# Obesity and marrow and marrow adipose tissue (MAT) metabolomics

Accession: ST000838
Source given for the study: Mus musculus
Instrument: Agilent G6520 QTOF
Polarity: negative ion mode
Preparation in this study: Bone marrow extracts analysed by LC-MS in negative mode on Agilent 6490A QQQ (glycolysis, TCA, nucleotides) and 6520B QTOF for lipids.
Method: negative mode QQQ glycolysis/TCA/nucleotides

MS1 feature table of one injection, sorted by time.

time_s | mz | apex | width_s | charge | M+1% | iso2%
986 | 772.941 | 5.1e3 | 15 | 1 | 28 | 34
986 | 188.059 | 3.9e3 | 7 | - | - | -
986 | 440.924 | 3.9e3 | 37 | - | - | -
986 | 504.909 | 3.2e3 | 11 | - | - | -
986 | 484.959 | 3.1e3 | 28 | - | - | -
986 | 500.933 | 2.9e3 | 24 | - | - | -
986 | 550.988 | 2.5e3 | 13 | - | - | -
986 | 496.894 | 1.7e3 | 14 | - | - | -
986 | 581.974 | 1.5e3 | 6 | - | - | -
986 | 745.979 | 1.5e3 | 37 | 1 | 66 | -
987 | 737.989 | 2.9e3 | 47 | - | - | -
987 | 796.957 | 2.5e3 | 26 | 1 | 40 | -
987 | 812.935 | 2.2e3 | 24 | 1 | 35 | 73
987 | 277.052 | 2.1e3 | 10 | - | - | -
987 | 1124.957 | 2.1e3 | 67 | 1 | 55 | -
987 | 261.076 | 1.8e3 | 6 | - | - | -
987 | 561.978 | 1.6e3 | 34 | 2 | 50 | -
988 | 195.105 | 4.3e3 | 8 | - | - | -
988 | 727.002 | 3.6e3 | 65 | - | - | -
988 | 569.134 | 2.7e3 | 8 | 1 | 30 | -
988 | 553.990 | 2.7e3 | 40 | - | - | -
988 | 455.160 | 2.3e3 | 9 | - | - | -
988 | 183.043 | 1.7e3 | 12 | - | - | -
989 | 1108.982 | 2.5e3 | 66 | 1 | 68 | -
989 | 730.002 | 2.4e3 | 28 | 2 | 64 | -
989 | 433.018 | 2.1e3 | 49 | - | - | -
989 | 495.230 | 1.9e3 | 8 | - | - | -
989 | 748.981 | 1.8e3 | 8 | 1 | 68 | -
990 | 261.011 | 1.7e3 | 9 | - | - | -
991 | 247.043 | 5.2e3 | 12 | - | - | -
991 | 174.043 | 3.0e3 | 10 | - | - | -
991 | 887.030 | 2.0e3 | 35 | - | - | -
992 | 780.983 | 1.9e3 | 19 | - | - | -
992 | 798.958 | 1.6e3 | 21 | 1 | 41 | -
992 | 1090.005 | 1.6e3 | 33 | - | - | -
992 | 554.492 | 1.5e3 | 26 | 2 | 72 | -
993 | 725.015 | 5.1e3 | 25 | 1 | 39 | -
993 | 337.034 | 4.5e3 | 38 | - | - | -
993 | 187.099 | 2.0e3 | 12 | - | - | -
994 | 721.009 | 6.4e3 | 48 | 1 | 54 | 41
994 | 687.057 | 6.2e3 | 24 | 1 | 46 | -
994 | 426.948 | 3.0e3 | 36 | - | - | -
994 | 712.024 | 2.5e3 | 35 | - | - | -
994 | 709.027 | 2.4e3 | 60 | - | - | -
994 | 410.974 | 2.1e3 | 27 | - | - | -
994 | 546.003 | 2.0e3 | 31 | - | - | -
994 | 706.033 | 2.0e3 | 30 | - | - | -
994 | 1093.007 | 1.9e3 | 34 | - | - | -
994 | 869.055 | 1.7e3 | 31 | 2 | 56 | -
995 | 649.099 | 5.2e3 | 23 | 1 | 54 | -
995 | 1056.053 | 2.3e3 | 25 | - | - | -
995 | 703.534 | 1.8e3 | 28 | 1 | 58 | -
995 | 981.136 | 1.7e3 | 27 | 1 | 65 | -
995 | 284.269 | 1.7e3 | 18 | - | - | -
996 | 336.040 | 5.3e3 | 27 | - | - | -
996 | 711.024 | 4.0e3 | 36 | 2 | 61 | -
996 | 1019.089 | 3.0e3 | 54 | - | - | -
996 | 635.107 | 1.7e3 | 17 | - | - | -
997 | 273.011 | 2.8e3 | 9 | - | - | -
997 | 979.137 | 2.8e3 | 31 | - | - | -
997 | 1037.067 | 1.7e3 | 36 | 1 | 61 | 100
997 | 1001.114 | 1.6e3 | 24 | 1 | 71 | 76
997 | 887.533 | 1.6e3 | 28 | 2 | 103 | -
998 | 895.524 | 1.6e3 | 37 | - | - | -
999 | 997.112 | 4.2e3 | 41 | - | - | -
999 | 1055.049 | 3.7e3 | 29 | - | - | -
999 | 1018.093 | 2.7e3 | 26 | - | - | -
999 | 692.545 | 2.5e3 | 37 | 1 | 52 | -
999 | 748.982 | 1.5e3 | 12 | 2 | 66 | -
1000 | 957.157 | 5.3e3 | 32 | - | - | -
1000 | 684.054 | 4.8e3 | 42 | - | - | -
1000 | 868.054 | 1.9e3 | 39 | 2 | 88 | -
1001 | 876.042 | 2.6e3 | 62 | - | - | -
1001 | 1036.070 | 2.1e3 | 35 | - | - | -
1001 | 135.033 | 1.9e3 | 23 | - | - | -
1001 | 980.138 | 1.8e3 | 26 | - | - | -
1001 | 896.022 | 1.7e3 | 30 | 2 | 58 | -
1002 | 693.045 | 2.5e3 | 34 | - | - | -
1003 | 673.566 | 2.4e3 | 41 | 2 | 89 | -
1003 | 497.557 | 2.1e3 | 49 | - | - | -
1003 | 998.114 | 1.8e3 | 39 | - | - | -
1004 | 996.115 | 5.0e3 | 41 | - | - | -
1004 | 156.525 | 4.6e3 | 29 | - | - | -
1004 | 1017.091 | 4.4e3 | 31 | - | - | -
1004 | 1057.045 | 2.2e3 | 55 | 1 | 60 | 42
1004 | 268.057 | 2.1e3 | 35 | - | - | -
1004 | 895.021 | 2.0e3 | 45 | - | - | -
1004 | 355.009 | 1.8e3 | 68 | - | - | -
1005 | 1035.068 | 4.5e3 | 44 | - | - | -
1005 | 958.159 | 3.2e3 | 33 | 1 | 91 | -
1005 | 643.597 | 2.7e3 | 32 | 1 | 37 | -
1005 | 1052.049 | 2.5e3 | 62 | - | - | -
1006 | 1071.025 | 5.6e3 | 63 | 1 | 56 | -
1006 | 692.044 | 3.9e3 | 45 | - | - | -
1006 | 647.093 | 3.0e3 | 47 | - | - | -
1006 | 719.511 | 2.6e3 | 48 | - | - | -
1008 | 876.543 | 2.1e3 | 59 | 2 | 101 | -
1008 | 654.086 | 1.9e3 | 35 | - | - | -
1008 | 1060.041 | 1.5e3 | 63 | - | - | -
1009 | 673.066 | 3.8e3 | 40 | - | - | -
1009 | 279.127 | 3.2e3 | 14 | - | - | -
1009 | 662.576 | 3.0e3 | 48 | - | - | -
1009 | 1053.045 | 2.5e3 | 54 | 1 | 44 | -
1009 | 239.034 | 2.2e3 | 16 | - | - | -
1010 | 1050.046 | 6.5e3 | 56 | - | - | -
1010 | 497.055 | 4.1e3 | 52 | - | - | -
1010 | 700.533 | 2.6e3 | 64 | - | - | -
1010 | 884.531 | 1.9e3 | 64 | - | - | -
1011 | 700.032 | 6.3e3 | 69 | - | - | -
1011 | 685.050 | 4.0e3 | 69 | - | - | -
1011 | 203.105 | 2.1e3 | 49 | - | - | -
1012 | 486.566 | 4.7e3 | 44 | 2 | 65 | -
1012 | 583.260 | 3.8e3 | 22 | 1 | 40 | -
1012 | 159.115 | 2.2e3 | 55 | - | - | -
1012 | 857.565 | 1.8e3 | 55 | 2 | 96 | -
1013 | 652.087 | 3.8e3 | 44 | - | - | -
1013 | 1089.000 | 2.4e3 | 63 | - | - | -
1014 | 1051.043 | 4.8e3 | 58 | - | - | -
1014 | 892.019 | 2.1e3 | 53 | 2 | 65 | -
1014 | 1014.092 | 2.1e3 | 53 | 1 | 102 | 45
1015 | 681.554 | 4.0e3 | 57 | - | - | -
1015 | 240.042 | 2.6e3 | 55 | - | - | -
1015 | 527.024 | 1.8e3 | 62 | - | - | -
1015 | 976.137 | 1.8e3 | 40 | - | - | -
1015 | 719.516 | 1.8e3 | 10 | - | - | -
1015 | 903.009 | 1.6e3 | 66 | - | - | -
1016 | 884.031 | 2.9e3 | 57 | 1 | 69 | -
1016 | 211.006 | 1.8e3 | 35 | - | - | -
1016 | 874.041 | 1.6e3 | 49 | - | - | -
1017 | 257.024 | 2.2e3 | 55 | - | - | -
1017 | 212.021 | 2.0e3 | 40 | - | - | -
1018 | 866.053 | 1.8e3 | 53 | - | - | -
1019 | 524.523 | 3.5e3 | 52 | - | - | -
1019 | 857.064 | 2.3e3 | 55 | - | - | -
1020 | 975.135 | 4.8e3 | 47 | - | - | -
1020 | 735.987 | 3.6e3 | 68 | - | - | -
1020 | 254.997 | 2.2e3 | 59 | - | - | -
1020 | 197.003 | 1.9e3 | 47 | - | - | -
1020 | 426.954 | 1.6e3 | 12 | - | - | -
1020 | 1049.552 | 1.6e3 | 44 | - | - | -
1021 | 247.095 | 4.7e3 | 63 | - | - | -
1021 | 708.021 | 3.6e3 | 55 | 2 | 53 | -
1022 | 543.000 | 4.5e3 | 66 | - | - | -
1023 | 532.510 | 2.3e3 | 51 | 1 | 35 | -
1024 | 651.586 | 5.1e3 | 43 | - | - | -
1024 | 273.075 | 2.8e3 | 60 | - | - | -
1024 | 672.059 | 1.8e3 | 9 | - | - | -
1024 | 660.580 | 1.5e3 | 5 | - | - | -
1025 | 166.010 | 2.7e3 | 49 | - | - | -
1026 | 256.014 | 3.7e3 | 52 | - | - | -
1026 | 285.041 | 2.9e3 | 56 | 1 | 25 | -
1027 | 532.009 | 5.8e3 | 51 | - | - | -
1027 | 332.036 | 2.9e3 | 59 | - | - | -
1027 | 873.541 | 2.2e3 | 46 | - | - | -
1027 | 660.575 | 2.1e3 | 26 | - | - | -
1027 | 535.514 | 1.7e3 | 67 | - | - | -
1027 | 340.023 | 1.6e3 | 21 | - | - | -
1028 | 1102.973 | 4.6e3 | 46 | - | - | -
1028 | 1088.002 | 3.0e3 | 64 | - | - | -
1028 | 239.037 | 2.5e3 | 64 | - | - | -
1028 | 496.050 | 2.1e3 | 39 | - | - | -
1029 | 514.032 | 4.2e3 | 44 | - | - | -
1029 | 283.028 | 3.1e3 | 53 | - | - | -
1029 | 228.995 | 2.4e3 | 41 | - | - | -
1031 | 865.554 | 2.5e3 | 54 | - | - | -
1031 | 334.031 | 2.1e3 | 52 | - | - | -
1031 | 516.536 | 2.0e3 | 63 | - | - | -
1031 | 157.019 | 1.9e3 | 6 | - | - | -
1032 | 506.044 | 2.9e3 | 52 | 2 | 40 | -
1032 | 515.029 | 1.8e3 | 42 | - | - | -
1032 | 1038.063 | 1.8e3 | 53 | - | - | -
1033 | 678.552 | 5.9e3 | 38 | - | - | -
1033 | 1066.023 | 3.9e3 | 43 | 1 | 62 | -
1033 | 873.041 | 3.4e3 | 47 | - | - | -
1033 | 835.084 | 2.1e3 | 31 | - | - | -
1033 | 1104.974 | 1.6e3 | 46 | - | - | -
1034 | 168.974 | 3.2e3 | 62 | - | - | -
1035 | 824.595 | 2.2e3 | 28 | - | - | -
1036 | 865.053 | 3.5e3 | 55 | - | - | -
1036 | 992.118 | 2.0e3 | 39 | - | - | -
1036 | 854.564 | 1.8e3 | 36 | 1 | 37 | -
1037 | 535.013 | 3.7e3 | 67 | - | - | -
1037 | 664.070 | 3.3e3 | 47 | - | - | -
1037 | 993.107 | 3.1e3 | 40 | - | - | -
1037 | 846.074 | 2.4e3 | 41 | 2 | 67 | -
1037 | 1068.028 | 2.0e3 | 52 | 1 | 92 | -
1037 | 661.571 | 1.8e3 | 27 | - | - | -
1038 | 525.021 | 2.7e3 | 53 | 2 | 33 | -
1039 | 854.062 | 2.8e3 | 36 | - | - | -
1040 | 1103.978 | 1.9e3 | 50 | - | - | -
1041 | 505.545 | 5.8e3 | 50 | - | - | -
1041 | 689.543 | 3.5e3 | 47 | 1 | 30 | -
1041 | 824.093 | 3.5e3 | 31 | 1 | 30 | -
1041 | 1030.071 | 2.7e3 | 43 | 1 | 88 | -
1041 | 672.063 | 2.1e3 | 41 | - | - | -
1042 | 311.023 | 3.5e3 | 53 | - | - | -
1042 | 543.502 | 1.8e3 | 66 | 2 | 76 | -
1045 | 533.009 | 1.9e3 | 48 | - | - | -
1046 | 516.034 | 4.7e3 | 57 | - | - | -
1046 | 295.034 | 1.9e3 | 18 | - | - | -
1051 | 712.008 | 3.4e3 | 5 | 1 | 29 | 38
1051 | 649.099 | 2.1e3 | 7 | - | - | -
1051 | 1007.086 | 1.6e3 | 5 | - | - | -
1052 | 627.118 | 5.8e3 | 7 | 1 | 55 | 47
1052 | 381.964 | 4.6e3 | 7 | 1 | 15 | -
1052 | 658.071 | 3.7e3 | 6 | - | - | -
1052 | 687.053 | 3.1e3 | 8 | 1 | 51 | -
1052 | 365.991 | 3.1e3 | 7 | - | - | -
1052 | 336.040 | 3.0e3 | 8 | - | - | -
1052 | 733.983 | 1.6e3 | 9 | - | - | -
1053 | 715.002 | 6.3e3 | 6 | 1 | 37 | 88
1053 | 736.982 | 4.5e3 | 8 | - | - | -
1053 | 752.959 | 2.2e3 | 6 | 1 | 35 | -
1053 | 774.939 | 1.7e3 | 8 | - | - | -
1054 | 701.025 | 6.5e3 | 64 | 1 | 36 | -
1054 | 738.981 | 3.4e3 | 8 | 1 | 40 | -
1054 | 258.018 | 2.8e3 | 6 | 1 | 29 | -
1054 | 236.990 | 2.7e3 | 5 | - | - | -
1054 | 314.969 | 2.5e3 | 5 | - | - | -
1054 | 187.098 | 2.4e3 | 8 | - | - | -
1054 | 729.985 | 1.8e3 | 6 | - | - | -
1054 | 760.960 | 1.6e3 | 6 | - | - | -
1055 | 370.984 | 6.5e3 | 8 | 1 | 16 | 19
1055 | 87.010 | 5.8e3 | 6 | - | - | -
1055 | 113.027 | 3.7e3 | 7 | - | - | -
1055 | 732.975 | 3.2e3 | 6 | - | - | -
1055 | 754.955 | 2.7e3 | 7 | 1 | 36 | -
1055 | 426.949 | 2.7e3 | 21 | 1 | 16 | 40
1055 | 149.013 | 2.5e3 | 8 | - | - | -
1055 | 236.992 | 2.2e3 | 9 | - | - | -
1055 | 209.032 | 2.1e3 | 11 | - | - | -
1055 | 742.983 | 1.8e3 | 10 | 1 | 44 | 53
1055 | 73.031 | 1.7e3 | 8 | - | - | -
1056 | 112.042 | 5.6e3 | 8 | - | - | -
1056 | 356.995 | 4.6e3 | 9 | 1 | 15 | -
1056 | 444.919 | 2.4e3 | 8 | - | - | -
1056 | 71.015 | 2.4e3 | 6 | - | - | -
1056 | 388.959 | 1.8e3 | 8 | - | - | -
1057 | 442.923 | 3.3e3 | 9 | - | - | -
1057 | 101.025 | 2.9e3 | 6 | - | - | -
1057 | 370.081 | 2.6e3 | 7 | - | - | -
1057 | 188.983 | 2.4e3 | 6 | - | - | -
1057 | 627.256 | 1.5e3 | 9 | 1 | 37 | -
1058 | 145.017 | 4.5e3 | 7 | - | - | -
1059 | 129.022 | 3.4e3 | 8 | - | - | -
1059 | 583.264 | 2.5e3 | 11 | 1 | 45 | -
1060 | 165.042 | 2.7e3 | 9 | - | - | -
1061 | 108.903 | 2.1e3 | 12 | - | - | -
1062 | 141.018 | 2.4e3 | 21 | - | - | -
1062 | 220.890 | 1.9e3 | 16 | - | - | -
1063 | 487.287 | 2.5e3 | 12 | 1 | 43 | 66
1063 | 461.274 | 1.7e3 | 17 | - | - | -
1064 | 254.984 | 2.5e3 | 10 | - | - | -
1064 | 174.830 | 2.0e3 | 11 | - | - | -
1064 | 110.900 | 1.8e3 | 14 | - | - | -
1065 | 170.835 | 4.7e3 | 15 | - | - | -
1065 | 172.832 | 3.4e3 | 16 | - | - | -
1065 | 168.838 | 2.7e3 | 17 | - | - | -
1065 | 247.043 | 2.5e3 | 11 | - | - | -
1065 | 116.970 | 1.6e3 | 24 | - | - | -
1066 | 261.010 | 2.6e3 | 10 | - | - | -
1066 | 275.092 | 2.1e3 | 10 | - | - | -
1066 | 286.915 | 1.8e3 | 13 | - | - | -
1069 | 208.936 | 2.9e3 | 8 | - | - | -
1069 | 154.939 | 2.5e3 | 8 | - | - | -
1070 | 137.026 | 6.5e3 | 8 | 1 | 11 | -
1070 | 216.981 | 4.5e3 | 9 | - | - | -
1070 | 463.307 | 2.6e3 | 7 | 1 | 30 | -
1070 | 192.877 | 1.6e3 | 21 | - | - | -
1072 | 175.038 | 5.0e3 | 21 | - | - | -
1072 | 87.010 | 1.9e3 | 10 | - | - | -
1072 | 464.955 | 1.6e3 | 18 | - | - | -
1074 | 194.925 | 1.9e3 | 5 | - | - | -
1075 | 265.045 | 4.6e3 | 11 | - | - | -
1075 | 234.884 | 1.6e3 | 11 | - | - | -
1076 | 276.853 | 2.1e3 | 17 | - | - | -
1076 | 363.013 | 1.5e3 | 9 | - | - | -
1077 | 292.829 | 2.1e3 | 18 | - | - | -
1077 | 390.794 | 2.0e3 | 14 | - | - | -
1077 | 546.950 | 1.5e3 | 14 | 1 | 19 | -
1078 | 174.939 | 5.0e3 | 9 | 1 | 10 | -
1078 | 96.962 | 4.9e3 | 12 | - | - | -
1078 | 254.910 | 1.6e3 | 7 | - | - | -
1078 | 254.868 | 1.6e3 | 10 | - | - | -
1078 | 472.786 | 1.6e3 | 11 | - | - | -
1079 | 194.929 | 2.7e3 | 5 | - | - | -
1079 | 448.983 | 2.6e3 | 21 | - | - | -
1079 | 229.014 | 1.9e3 | 8 | - | - | -
1079 | 488.760 | 1.7e3 | 12 | - | - | -
1080 | 411.024 | 3.4e3 | 16 | 1 | 29 | 26
1080 | 352.835 | 2.4e3 | 13 | - | - | -
1080 | 374.818 | 1.6e3 | 16 | - | - | -
1080 | 218.910 | 1.6e3 | 14 | - | - | -
1080 | 368.810 | 1.6e3 | 13 | - | - | -
1081 | 427.001 | 3.3e3 | 17 | 1 | 14 | -
1083 | 288.952 | 6.1e3 | 5 | - | - | -
1083 | 270.942 | 3.7e3 | 6 | - | - | -
1084 | 261.075 | 4.9e3 | 6 | - | - | -
1084 | 259.025 | 4.0e3 | 9 | - | - | -
1086 | 208.938 | 2.0e3 | 7 | - | - | -
1086 | 301.882 | 1.6e3 | 5 | - | - | -
1086 | 299.884 | 1.5e3 | 5 | - | - | -
1087 | 254.984 | 4.1e3 | 7 | - | - | -
1091 | 164.013 | 5.0e3 | 5 | - | - | -
1091 | 659.073 | 2.4e3 | 5 | - | - | -
1091 | 424.948 | 2.2e3 | 6 | - | - | -
1091 | 681.052 | 1.9e3 | 6 | - | - | -
1091 | 406.981 | 1.7e3 | 8 | - | - | -
1091 | 440.923 | 1.6e3 | 5 | - | - | -
1095 | 156.994 | 1.6e3 | 14 | - | - | -
1096 | 172.832 | 3.7e3 | 25 | - | - | -
1096 | 174.830 | 2.0e3 | 16 | - | - | -
1097 | 110.900 | 1.6e3 | 26 | - | - | -
1099 | 108.903 | 1.8e3 | 41 | - | - | -
1100 | 360.077 | 1.9e3 | 8 | - | - | -
1101 | 121.031 | 2.4e3 | 12 | - | - | -
1101 | 165.021 | 2.3e3 | 11 | - | - | -
1101 | 220.890 | 1.6e3 | 17 | - | - | -
1102 | 404.017 | 1.6e3 | 8 | - | - | -
1109 | 134.920 | 1.8e3 | 7 | - | - | -
1113 | 170.835 | 4.8e3 | 25 | - | - | -
1113 | 168.838 | 3.1e3 | 25 | - | - | -
1117 | 366.989 | 5.7e3 | 4 | - | - | -
1117 | 164.012 | 2.6e3 | 6 | - | - | -
1123 | 366.989 | 5.7e3 | 6 | - | - | -
1127 | 116.972 | 1.9e3 | 11 | - | - | -
1128 | 170.835 | 6.4e3 | 9 | - | - | -
1128 | 172.960 | 6.2e3 | 11 | - | - | -
1128 | 172.832 | 5.3e3 | 10 | - | - | -
1128 | 232.928 | 4.7e3 | 10 | - | - | -
1128 | 335.038 | 4.6e3 | 11 | - | - | -
1128 | 168.838 | 4.4e3 | 9 | - | - | -
1128 | 261.075 | 4.3e3 | 6 | - | - | -
1128 | 487.288 | 3.5e3 | 10 | - | - | -
1128 | 247.044 | 2.4e3 | 11 | - | - | -
1128 | 174.830 | 2.3e3 | 9 | - | - | -
1128 | 489.283 | 1.9e3 | 11 | 1 | 31 | -
1128 | 433.301 | 1.7e3 | 9 | - | - | -
1129 | 154.948 | 2.7e3 | 8 | - | - | -
1129 | 286.914 | 2.5e3 | 11 | - | - | -
1129 | 208.937 | 2.1e3 | 12 | - | - | -
1129 | 461.275 | 1.8e3 | 9 | 1 | 33 | 54
1137 | 366.989 | 3.6e3 | 5 | - | - | -
1142 | 154.934 | 3.7e3 | 7 | - | - | -
1143 | 78.960 | 2.4e3 | 6 | - | - | -
1146 | 427.008 | 2.7e3 | 11 | - | - | -
1147 | 366.991 | 1.9e3 | 5 | - | - | -
1155 | 427.012 | 2.5e3 | 16 | - | - | -
1157 | 411.034 | 6.6e3 | 6 | 1 | 30 | 19
1157 | 198.921 | 5.5e3 | 6 | - | - | -
1157 | 314.904 | 5.1e3 | 5 | - | - | -
1157 | 194.949 | 4.9e3 | 6 | - | - | -
1157 | 236.904 | 4.2e3 | 6 | - | - | -
1157 | 330.885 | 4.1e3 | 5 | - | - | -
1157 | 352.865 | 4.0e3 | 9 | - | - | -
1157 | 254.917 | 3.5e3 | 6 | - | - | -
1157 | 234.916 | 3.3e3 | 23 | - | - | -
1157 | 96.971 | 3.0e3 | 6 | - | - | -
1157 | 450.842 | 2.9e3 | 5 | - | - | -
1157 | 334.877 | 2.3e3 | 3 | - | - | -
1157 | 214.894 | 2.2e3 | 6 | - | - | -
1157 | 448.991 | 2.1e3 | 31 | 1 | 26 | 31
1157 | 156.931 | 1.9e3 | 7 | - | - | -
1157 | 546.969 | 1.8e3 | 7 | - | - | -
1157 | 472.825 | 1.7e3 | 6 | - | - | -
1157 | 434.869 | 1.7e3 | 5 | - | - | -
1157 | 466.818 | 1.6e3 | 5 | - | - | -
1157 | 570.800 | 1.6e3 | 6 | - | - | -
1157 | 178.974 | 1.5e3 | 8 | - | - | -
1158 | 336.890 | 2.7e3 | 6 | - | - | -
1158 | 977.940 | 2.6e3 | 7 | - | - | -
1158 | 1100.309 | 2.1e3 | 5 | - | - | -
1158 | 977.832 | 2.1e3 | 7 | - | - | -
1158 | 1100.058 | 2.1e3 | 5 | 2 | 76 | -
1158 | 433.016 | 2.1e3 | 7 | 1 | 29 | -
1158 | 1100.189 | 2.0e3 | 4 | - | - | -
1158 | 354.998 | 1.9e3 | 9 | - | - | -
1158 | 1100.433 | 1.9e3 | 6 | - | - | -
1158 | 977.714 | 1.8e3 | 6 | - | - | -
1159 | 252.926 | 1.6e3 | 11 | - | - | -
1159 | 312.892 | 1.6e3 | 9 | - | - | -
1160 | 362.056 | 2.0e3 | 6 | - | - | -
1161 | 170.835 | 2.6e3 | 8 | - | - | -
1161 | 172.832 | 2.1e3 | 9 | - | - | -
1161 | 303.087 | 1.9e3 | 6 | - | - | -
1161 | 168.838 | 1.5e3 | 8 | - | - | -
1166 | 427.002 | 3.4e3 | 4 | - | - | -
1166 | 208.937 | 1.5e3 | 10 | - | - | -
1169 | 59.015 | 5.5e3 | 4 | - | - | -
1171 | 449.001 | 3.5e3 | 14 | - | - | -
1171 | 639.136 | 2.0e3 | 5 | 1 | 29 | -
1171 | 661.105 | 1.9e3 | 4 | - | - | -
1171 | 433.026 | 1.8e3 | 16 | - | - | -
1171 | 464.975 | 1.6e3 | 13 | - | - | -
1172 | 353.009 | 1.6e3 | 9 | - | - | -
1175 | 59.016 | 6.4e3 | 4 | - | - | -
1177 | 411.046 | 6.0e3 | 9 | - | - | -
1177 | 427.019 | 4.9e3 | 12 | - | - | -
1177 | 366.999 | 3.7e3 | 9 | - | - | -
1177 | 279.237 | 2.8e3 | 10 | 1 | 18 | -
